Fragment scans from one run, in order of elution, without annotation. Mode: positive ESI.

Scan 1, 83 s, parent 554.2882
184.0731 | 160
354.2806 | 13
413.2684 | 992
482.3251 | 66
526.3276 | 56
544.3400 | 1000
552.5424 | 13
554.2893 | 576

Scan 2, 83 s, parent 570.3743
184.0728 | 729
354.2787 | 13
371.2265 | 22
411.9863 | 10
413.2679 | 1000
482.3186 | 20
526.3290 | 36
544.3378 | 392
552.3392 | 37
554.2881 | 702

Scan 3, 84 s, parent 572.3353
184.0725 | 1000
371.2307 | 24
413.2708 | 300
526.3288 | 29
544.3368 | 115
552.3392 | 54
554.2906 | 213
570.3553 | 880
570.4429 | 42
572.3344 | 982

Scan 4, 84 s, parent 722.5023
184.0725 | 62
559.1718 | 45
572.3350 | 55
616.1739 | 40
617.1772 | 153
618.1821 | 1000
661.4540 | 32
678.4061 | 38
678.4803 | 263
722.5074 | 249

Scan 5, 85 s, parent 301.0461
133.1018 | 225
156.9774 | 229
173.1314 | 433
180.9711 | 161
198.9809 | 516
236.9364 | 225
240.2335 | 151
240.9849 | 613
259.0033 | 1000
277.0068 | 162

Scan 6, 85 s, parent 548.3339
184.0725 | 293
337.2722 | 20
478.3224 | 121
502.3264 | 106
520.3391 | 1000

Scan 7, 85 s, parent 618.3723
184.0727 | 228
478.3213 | 133
500.1541 | 41
502.3276 | 83
520.3400 | 1000
548.3305 | 69
548.3948 | 30
558.1690 | 35
559.1693 | 299
618.3773 | 281

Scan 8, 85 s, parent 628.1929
184.0731 | 24
478.3209 | 23
500.1577 | 29
520.3386 | 159
558.1709 | 26
559.1689 | 169
618.1810 | 1000
618.3098 | 30
618.3776 | 60
628.2021 | 38

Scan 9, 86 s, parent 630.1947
498.1472 | 19
520.3398 | 104
557.1631 | 66
559.1677 | 101
571.1761 | 52
618.1817 | 701
618.3063 | 14
618.3723 | 69
628.1962 | 74
630.1906 | 1000

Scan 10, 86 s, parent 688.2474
557.1624 | 46
617.1778 | 216
617.4253 | 121
618.1809 | 74
628.1976 | 71
630.1920 | 1000
634.1777 | 137
634.3770 | 94
634.4550 | 440
688.2446 | 156

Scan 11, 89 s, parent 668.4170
184.0726 | 400
573.3981 | 40
590.4293 | 198
632.3908 | 285
649.3967 | 26
650.3771 | 36
651.1419 | 25
666.1766 | 41
666.4206 | 1000
668.4120 | 454

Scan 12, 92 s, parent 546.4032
177.1110 | 28
184.0727 | 596
247.2051 | 47
291.2314 | 73
335.2560 | 29
403.2327 | 106
528.3477 | 49
529.3739 | 432
543.3988 | 116
546.3976 | 1000

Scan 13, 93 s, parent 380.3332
57.0727 | 46
195.0362 | 345
195.1222 | 238
217.0186 | 108
218.9246 | 51
260.9951 | 39
272.9546 | 65
296.9538 | 41
363.3119 | 1000
380.3378 | 200

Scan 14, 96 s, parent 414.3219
165.0899 | 174
173.1252 | 67
209.1147 | 69
247.2041 | 50
256.9660 | 58
271.1548 | 1000
274.9750 | 327
292.9839 | 131
397.2951 | 875
414.3233 | 516

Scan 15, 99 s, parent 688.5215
184.0725 | 282
478.3291 | 102
496.3398 | 1000
554.3910 | 54
600.3110 | 62
619.1841 | 66
630.1920 | 148
660.3285 | 131
660.3873 | 568
688.5184 | 258

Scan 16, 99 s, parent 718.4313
184.0720 | 258
496.3389 | 110
617.1835 | 24
630.1909 | 86
660.3323 | 29
660.3884 | 95
688.2387 | 26
688.4111 | 269
688.5181 | 83
718.4271 | 1000

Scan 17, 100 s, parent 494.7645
240.2698 | 85
268.1397 | 66
290.2821 | 151
308.2938 | 39
332.3318 | 1000
388.2536 | 44
444.2779 | 47
444.2905 | 56
462.2569 | 48
462.2954 | 930

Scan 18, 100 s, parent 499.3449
184.0724 | 252
185.0770 | 211
186.0770 | 263
240.2673 | 166
290.2810 | 157
308.2969 | 149
332.3333 | 887
444.2868 | 255
462.2693 | 108
462.2992 | 1000

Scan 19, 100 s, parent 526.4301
313.2735 | 56
327.2030 | 18
341.3065 | 18
415.2262 | 17
459.2488 | 519
462.2977 | 34
499.3494 | 107
509.3990 | 33
518.3218 | 1000
526.4268 | 80

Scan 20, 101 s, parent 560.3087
313.2760 | 57
341.3094 | 28
459.2477 | 460
499.3287 | 40
499.3491 | 70
501.2388 | 31
509.3972 | 78
518.3214 | 1000
526.3324 | 59
526.4302 | 175

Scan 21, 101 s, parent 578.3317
104.1073 | 69
313.2719 | 51
459.2484 | 290
480.2874 | 49
499.3467 | 73
518.3210 | 488
526.4290 | 119
560.3145 | 284
560.4155 | 58
578.3299 | 1000

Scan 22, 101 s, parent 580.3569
184.0730 | 481
459.2509 | 111
478.3293 | 31
480.2934 | 50
499.3469 | 29
518.3255 | 193
522.3600 | 129
560.3113 | 117
578.3318 | 581
580.3619 | 1000

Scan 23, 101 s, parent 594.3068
104.1074 | 33
184.0728 | 1000
459.2496 | 33
478.2608 | 47
518.3197 | 98
522.3595 | 103
534.2905 | 52
578.3313 | 238
580.3600 | 744
594.3082 | 135

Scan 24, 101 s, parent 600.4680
184.0733 | 341
419.1873 | 20
478.2643 | 41
518.3190 | 23
578.3293 | 63
580.3616 | 164
583.4470 | 38
594.3118 | 268
594.3781 | 1000
600.4691 | 214

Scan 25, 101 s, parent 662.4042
184.0726 | 52
498.1499 | 69
557.1650 | 358
616.1781 | 1000
662.4056 | 183

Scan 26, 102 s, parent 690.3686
184.0721 | 167
496.3397 | 378
498.1533 | 46
557.1626 | 305
616.1786 | 1000
630.1913 | 69
632.1701 | 20
632.2073 | 18
662.4043 | 480
690.3670 | 61

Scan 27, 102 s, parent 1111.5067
184.0729 | 36
496.3412 | 197
557.1660 | 108
616.1766 | 433
630.1869 | 53
632.1777 | 40
662.4043 | 158
690.3596 | 22
690.4131 | 81
1111.5149 | 1000

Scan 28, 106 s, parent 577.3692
308.2983 | 34
313.2756 | 39
339.2898 | 1000
396.0400 | 35
436.2857 | 53
454.2923 | 87
480.1261 | 24
480.3104 | 443
480.4097 | 42
577.3734 | 221

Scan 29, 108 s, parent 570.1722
195.0359 | 66
329.0069 | 44
371.0543 | 310
376.3203 | 23
505.1834 | 15
511.1590 | 189
565.0868 | 24
565.3252 | 20
565.3542 | 19
570.1708 | 1000

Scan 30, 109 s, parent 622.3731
184.0731 | 1000
481.3484 | 24
560.2090 | 19
560.3038 | 41
561.1760 | 17
562.1219 | 24
570.1727 | 65
620.1824 | 69
620.3270 | 190
620.3935 | 977

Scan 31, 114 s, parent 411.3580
59.0628 | 65
217.0178 | 1000
252.2691 | 43
264.2678 | 42
282.2800 | 446
300.2916 | 62

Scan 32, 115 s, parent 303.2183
59.0599 | 33
136.9291 | 43
225.0121 | 53
243.0220 | 42
256.9592 | 63
256.9735 | 51
274.9756 | 128
292.9875 | 118
298.2742 | 136
303.2182 | 1000

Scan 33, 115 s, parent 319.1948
89.0583 | 20
151.0954 | 35
197.0915 | 19
240.9842 | 22
258.9928 | 16
274.9756 | 17
279.0117 | 23
298.2747 | 20
303.2153 | 163
319.1929 | 1000

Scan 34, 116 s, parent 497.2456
184.0717 | 372
277.0065 | 331
319.1942 | 744
320.1931 | 327
321.2316 | 312
337.2045 | 385
401.1971 | 1000
417.1671 | 279
477.1828 | 963
497.2469 | 772

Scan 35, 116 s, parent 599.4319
184.0728 | 306
319.1964 | 1000
321.2274 | 133
337.2066 | 482
401.1987 | 639
477.1781 | 497
497.2247 | 197
497.2531 | 531
497.3389 | 783
539.1168 | 146

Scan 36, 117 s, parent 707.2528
184.0731 | 203
319.1948 | 48
427.0123 | 177
445.0205 | 240
513.2272 | 48
646.1470 | 35
646.1857 | 68
646.2789 | 66
646.4081 | 1000
707.2525 | 422

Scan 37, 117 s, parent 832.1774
427.0116 | 79
445.0237 | 288
513.2274 | 56
594.1649 | 48
638.1614 | 80
646.4076 | 384
656.1735 | 149
707.2519 | 475
707.4485 | 68
832.1859 | 1000

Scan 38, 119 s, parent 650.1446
184.0723 | 117
459.3144 | 73
480.3496 | 108
578.3807 | 83
583.3056 | 95
622.4048 | 1000
642.3095 | 71
642.3786 | 423
642.5061 | 96
650.1388 | 759

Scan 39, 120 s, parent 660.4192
184.0734 | 269
591.1226 | 43
619.1677 | 43
622.3819 | 27
622.4091 | 81
642.3791 | 84
650.1402 | 302
650.1787 | 69
650.3979 | 111
660.4247 | 1000

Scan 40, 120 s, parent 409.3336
151.0751 | 81
163.0740 | 38
165.0904 | 87
177.0894 | 50
251.1629 | 38
283.2633 | 981
319.2994 | 65
336.3277 | 86
402.3576 | 1000
409.3326 | 250

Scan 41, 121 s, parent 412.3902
59.0627 | 657
165.0905 | 94
177.0899 | 122
205.1195 | 76
283.2644 | 927
335.2655 | 75
336.3261 | 143
402.3579 | 1000
409.3316 | 497
412.3900 | 303

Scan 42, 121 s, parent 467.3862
59.0629 | 302
251.1551 | 144
261.1856 | 88
283.2646 | 890
319.3020 | 191
369.2082 | 96
402.3583 | 1000
409.3291 | 459
412.3916 | 666
467.3885 | 263

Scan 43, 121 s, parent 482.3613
104.1084 | 70
184.0723 | 88
283.1769 | 73
283.2639 | 184
369.2061 | 73
402.3573 | 227
409.3309 | 167
412.3876 | 199
467.3824 | 160
482.3616 | 1000

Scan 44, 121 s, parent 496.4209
184.0723 | 326
283.1747 | 197
363.1717 | 62
402.3542 | 169
412.3907 | 103
467.3877 | 67
478.3240 | 101
482.3618 | 1000
492.3448 | 589
496.4202 | 97

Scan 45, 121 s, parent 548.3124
104.1070 | 56
184.0727 | 103
195.0355 | 28
482.3600 | 89
489.2355 | 164
492.2805 | 28
492.3450 | 56
496.3425 | 161
530.3615 | 21
548.3128 | 1000

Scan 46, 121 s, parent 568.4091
104.1072 | 20
184.0726 | 160
482.3595 | 17
489.2422 | 60
492.3469 | 67
496.3392 | 29
510.3560 | 1000
548.3129 | 374
548.3683 | 75
568.4114 | 76

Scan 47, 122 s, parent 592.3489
104.1071 | 30
184.0728 | 124
489.2371 | 25
492.3446 | 86
496.3362 | 14
510.3561 | 1000
548.3102 | 146
548.3654 | 52
568.4106 | 62
592.3460 | 347

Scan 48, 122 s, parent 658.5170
184.0730 | 176
492.3441 | 97
494.3102 | 48
510.3554 | 1000
548.3104 | 165
592.3479 | 665
616.1778 | 41
617.1780 | 929
641.4796 | 49
658.5087 | 314

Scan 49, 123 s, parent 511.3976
104.1074 | 126
105.1106 | 35
184.0734 | 1000
185.0763 | 172
258.1103 | 22
327.2883 | 49
328.2917 | 33
492.3457 | 129
493.3474 | 303
509.7456 | 30

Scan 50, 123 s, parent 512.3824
104.1071 | 72
184.0732 | 1000
185.0759 | 361
186.0775 | 105
327.2920 | 35
328.2937 | 93
434.2785 | 42
493.3483 | 399
494.3535 | 166
510.3562 | 127

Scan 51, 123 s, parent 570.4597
184.0720 | 42
327.2914 | 40
473.2627 | 525
493.3555 | 29
494.3484 | 44
511.3591 | 285
512.3609 | 543
532.3362 | 1000
553.4274 | 104
570.4575 | 532

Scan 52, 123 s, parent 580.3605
184.0721 | 450
371.2273 | 63
473.2644 | 309
511.3609 | 221
512.3619 | 454
532.3373 | 669
553.4378 | 209
570.1690 | 60
570.4578 | 583
580.3603 | 1000

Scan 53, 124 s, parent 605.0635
184.0734 | 411
473.2658 | 187
511.3534 | 137
512.3638 | 263
532.3367 | 357
553.4277 | 132
570.1640 | 54
570.4575 | 365
580.3611 | 1000
605.0680 | 128

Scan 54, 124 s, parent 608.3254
184.0726 | 241
429.0428 | 147
473.2610 | 206
512.3652 | 175
532.3334 | 366
553.4335 | 151
570.4634 | 238
580.3639 | 811
587.0496 | 141
608.3224 | 1000

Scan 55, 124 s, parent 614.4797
184.0745 | 170
512.3595 | 159
532.3435 | 232
548.3094 | 138
555.1674 | 252
570.4608 | 181
580.3603 | 541
608.3227 | 1000
608.3900 | 327
614.4808 | 424

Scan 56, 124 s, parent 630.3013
473.2646 | 44
532.3350 | 96
555.1664 | 207
580.3625 | 126
608.3231 | 310
608.3851 | 78
614.1823 | 1000
614.3345 | 46
614.4833 | 228
630.3024 | 99

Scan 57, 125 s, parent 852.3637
184.0732 | 44
577.1577 | 10
604.1411 | 10
608.3242 | 13
614.1829 | 38
616.1776 | 114
634.1533 | 15
658.2217 | 13
662.4058 | 273
852.3551 | 1000

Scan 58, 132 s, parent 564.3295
184.0719 | 102
201.0758 | 181
201.1110 | 35
266.2849 | 69
283.1746 | 149
364.2614 | 360
423.3049 | 115
443.2125 | 32
465.3776 | 698
482.4051 | 1000

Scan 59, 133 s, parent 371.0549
116.9663 | 84
195.0351 | 1000
210.9419 | 83
279.0940 | 92
295.0367 | 351
310.9961 | 207
314.2078 | 382
329.0066 | 305
337.2733 | 333
371.0535 | 938

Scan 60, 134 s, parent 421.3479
195.0353 | 672
279.2181 | 471
297.2285 | 412
315.2398 | 386
329.0092 | 220
333.2487 | 556
356.2613 | 167
371.0558 | 1000
379.2306 | 289
380.3000 | 234

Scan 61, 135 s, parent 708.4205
184.0730 | 190
292.2981 | 25
310.3128 | 17
446.3028 | 16
464.3158 | 149
648.1453 | 37
650.1359 | 48
650.4400 | 88
662.4370 | 1000
708.4280 | 155

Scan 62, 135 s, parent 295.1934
56.9679 | 18
101.1086 | 14
116.9688 | 44
134.9810 | 31
195.0350 | 325
217.0179 | 347
237.0828 | 403
243.1269 | 22
277.2617 | 22
295.1949 | 1000

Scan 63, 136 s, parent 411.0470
217.0179 | 691
237.0829 | 61
295.1955 | 313
313.2060 | 1000
331.2194 | 121
336.2246 | 37
377.2001 | 51
377.2659 | 71
377.3081 | 40
411.0489 | 119

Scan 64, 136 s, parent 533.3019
184.0728 | 247
295.2144 | 54
473.2469 | 159
490.2271 | 135
491.2563 | 232
506.3620 | 92
524.3730 | 1000
531.3036 | 177
531.3907 | 73
533.3014 | 60

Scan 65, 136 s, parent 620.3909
184.0722 | 385
490.2283 | 155
491.2552 | 431
509.2635 | 62
509.2768 | 77
524.3698 | 1000
531.2968 | 187
533.3215 | 99
533.3609 | 109
620.3948 | 607

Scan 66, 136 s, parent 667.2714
184.0728 | 402
411.0300 | 159
429.0451 | 186
491.2594 | 349
524.3721 | 952
531.2958 | 161
533.3012 | 97
533.3535 | 150
620.3969 | 1000
667.2769 | 292

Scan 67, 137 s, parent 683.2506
184.0723 | 219
427.0123 | 298
429.0447 | 181
445.0229 | 258
524.3732 | 192
614.1783 | 318
620.3904 | 199
667.2758 | 95
672.4248 | 1000
683.2509 | 542

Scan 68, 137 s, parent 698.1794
427.0117 | 207
445.0233 | 469
521.1387 | 152
614.1835 | 213
620.3934 | 164
638.1630 | 473
656.1705 | 1000
672.4227 | 541
683.2545 | 483
698.1785 | 711

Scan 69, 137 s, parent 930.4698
445.0256 | 118
521.1396 | 102
594.1724 | 118
616.1791 | 1000
656.1700 | 772
672.4246 | 133
674.2312 | 331
683.2513 | 136
698.1831 | 379
930.4776 | 128

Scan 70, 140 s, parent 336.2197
136.9307 | 30
234.9053 | 33
252.9181 | 67
270.9251 | 58
295.0380 | 76
295.1947 | 410
313.2058 | 1000
327.2219 | 22
331.2168 | 120
336.2175 | 132

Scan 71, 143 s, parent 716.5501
184.0732 | 66
503.3068 | 20
575.4036 | 20
616.1757 | 29
618.1812 | 42
656.1425 | 30
674.1423 | 112
698.4264 | 37
699.5231 | 112
716.5524 | 1000

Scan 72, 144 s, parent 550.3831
184.0721 | 237
283.1755 | 50
341.3048 | 263
369.3026 | 39
428.3730 | 1000
464.3093 | 37
482.3259 | 203
482.3673 | 35
482.4064 | 94
550.3852 | 293

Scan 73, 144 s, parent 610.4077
184.0730 | 526
195.0352 | 75
371.0555 | 94
372.0564 | 249
425.3271 | 680
428.3773 | 285
482.3247 | 60
550.3846 | 151
566.3638 | 1000
610.4081 | 620

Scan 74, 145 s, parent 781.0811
184.0731 | 255
371.0577 | 100
372.0623 | 89
425.3295 | 339
428.3759 | 120
550.3833 | 86
566.3541 | 332
566.3854 | 152
587.0546 | 351
610.4060 | 1000

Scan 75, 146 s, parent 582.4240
104.1067 | 13
184.0722 | 117
487.2801 | 13
503.2542 | 30
506.3606 | 60
524.3711 | 1000
546.3550 | 21
562.3279 | 151
582.4239 | 87

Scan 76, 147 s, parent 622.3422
184.0724 | 1000
503.2502 | 40
506.2906 | 114
506.3628 | 70
508.3221 | 37
524.3711 | 685
562.3197 | 137
582.4267 | 63
606.3651 | 542
622.3431 | 286

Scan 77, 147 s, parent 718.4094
184.0721 | 224
506.2907 | 32
506.3591 | 51
524.3716 | 1000
562.3158 | 39
606.3674 | 31
617.1844 | 18
622.3416 | 275
622.4085 | 815
718.4126 | 250

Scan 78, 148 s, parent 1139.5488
184.0721 | 24
506.3556 | 18
524.3696 | 388
616.1763 | 55
622.3390 | 35
622.4105 | 122
718.4333 | 138
718.5305 | 6
1135.9166 | 7
1139.5469 | 1000

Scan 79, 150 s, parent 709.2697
324.9069 | 31
342.9168 | 56
360.9290 | 34
427.0115 | 399
445.0228 | 637
526.3710 | 68
567.4463 | 67
584.4737 | 227
650.3534 | 33
709.2689 | 1000

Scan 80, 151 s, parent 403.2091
195.0339 | 15
305.2330 | 14
321.2102 | 1000
323.2445 | 23
339.2212 | 789
357.2278 | 22
362.2131 | 13
362.2335 | 76
381.2677 | 49
403.2130 | 700

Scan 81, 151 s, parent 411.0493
217.0175 | 1000
321.2111 | 111
339.2208 | 116
353.2367 | 10
362.2378 | 12
381.2698 | 12
403.2150 | 75
403.3235 | 11
411.0472 | 149

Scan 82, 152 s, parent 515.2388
148.8878 | 43
217.0172 | 1000
232.9821 | 83
250.9928 | 102
269.0030 | 107
339.2263 | 37
411.0489 | 192
411.2183 | 65
429.0401 | 37
515.2400 | 625

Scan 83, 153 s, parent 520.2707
184.0721 | 47
250.9922 | 35
269.0043 | 112
459.2202 | 92
477.2289 | 367
479.1970 | 337
497.2105 | 157
515.2405 | 519
515.4279 | 40
520.2759 | 1000

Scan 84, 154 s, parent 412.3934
59.0628 | 740
184.0721 | 69
217.0172 | 239
218.0206 | 252
269.0064 | 58
352.0535 | 59
366.3327 | 42
371.2259 | 562
377.3382 | 57
412.3883 | 1000

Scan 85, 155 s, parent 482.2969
62.0628 | 12
155.0097 | 16
216.0631 | 16
283.1757 | 41
310.3097 | 87
341.3051 | 1000
412.3906 | 38
421.2714 | 76
464.3136 | 312
465.3774 | 16

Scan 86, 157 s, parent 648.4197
184.0726 | 346
479.3984 | 41
496.3431 | 16
496.4249 | 37
507.3650 | 15
532.3765 | 83
550.3869 | 1000
619.1671 | 30
630.1558 | 18
648.4238 | 896

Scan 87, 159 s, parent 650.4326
184.0729 | 126
337.0240 | 84
393.0870 | 78
469.1195 | 49
525.1811 | 249
581.2427 | 733
637.3076 | 1000
650.4351 | 248

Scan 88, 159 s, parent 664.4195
184.0728 | 275
337.0241 | 36
393.0887 | 38
469.1195 | 28
525.1793 | 144
581.2448 | 567
637.3073 | 1000
654.3357 | 106
664.4205 | 870

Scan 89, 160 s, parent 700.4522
184.0727 | 58
581.2469 | 19
637.3063 | 35
658.1832 | 35
659.2891 | 220
664.4185 | 120
695.3609 | 1000
700.4553 | 226

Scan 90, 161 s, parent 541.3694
149.0739 | 104
195.0360 | 57
239.1500 | 174
334.2735 | 171
411.3047 | 1000
435.3693 | 718
452.3039 | 63
452.3955 | 365
523.3578 | 438
541.3695 | 225

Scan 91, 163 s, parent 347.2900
141.0921 | 69
195.0359 | 1000
237.0828 | 988
247.2417 | 126
265.2488 | 63
282.2797 | 853
295.3007 | 129
311.2736 | 85
329.2820 | 107
347.2883 | 64

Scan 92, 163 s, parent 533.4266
195.0347 | 736
237.0827 | 1000
247.2401 | 232
271.2409 | 101
282.2800 | 981
295.3000 | 194
347.2256 | 477
347.2987 | 273
472.9794 | 191
491.2039 | 155

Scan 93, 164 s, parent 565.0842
184.0739 | 128
195.0354 | 310
237.0830 | 37
310.9979 | 66
329.0085 | 148
371.0544 | 1000
520.3712 | 31
533.4333 | 246
538.3884 | 554
565.0842 | 53

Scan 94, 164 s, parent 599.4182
195.0354 | 235
268.9500 | 36
310.9965 | 89
329.0090 | 151
371.0548 | 1000
520.3798 | 32
533.4288 | 133
538.3885 | 376
565.0853 | 67
599.4185 | 70

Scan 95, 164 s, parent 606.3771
195.0347 | 75
329.0081 | 100
371.0535 | 890
453.3549 | 78
465.3560 | 98
533.4299 | 127
538.3867 | 406
588.0607 | 119
599.4183 | 103
606.3799 | 1000

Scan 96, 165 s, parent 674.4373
184.0731 | 32
371.0548 | 26
453.3546 | 12
538.3866 | 15
557.1661 | 50
606.3771 | 70
606.4161 | 11
614.1799 | 217
616.1777 | 1000
674.4414 | 144

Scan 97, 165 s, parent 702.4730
184.0729 | 35
557.1646 | 79
606.3815 | 11
614.1833 | 163
616.1793 | 1000
674.2322 | 146
674.4441 | 107
702.4756 | 56

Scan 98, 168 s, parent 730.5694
184.0732 | 94
521.1396 | 119
594.1619 | 88
612.1743 | 49
626.1604 | 58
638.1578 | 26
656.1682 | 1000
698.1781 | 439
713.5386 | 57
730.5671 | 412

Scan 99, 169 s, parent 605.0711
184.0723 | 34
240.0977 | 26
311.2940 | 997
411.0389 | 37
429.0500 | 44
430.3894 | 1000
508.3779 | 501
587.0394 | 23
587.0749 | 25
605.0625 | 75

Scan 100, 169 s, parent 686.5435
184.0743 | 449
311.2943 | 311
430.3880 | 391
481.3519 | 427
508.3796 | 242
587.0475 | 46
622.3694 | 209
622.4094 | 1000
669.5243 | 43
686.5366 | 306

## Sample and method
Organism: Rattus norvegicus
Preparation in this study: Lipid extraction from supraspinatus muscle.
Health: rotator cuff tear
Setting: right shoulder
Time: 30 days after surgery
Material: supraspinatus muscle
Dataset: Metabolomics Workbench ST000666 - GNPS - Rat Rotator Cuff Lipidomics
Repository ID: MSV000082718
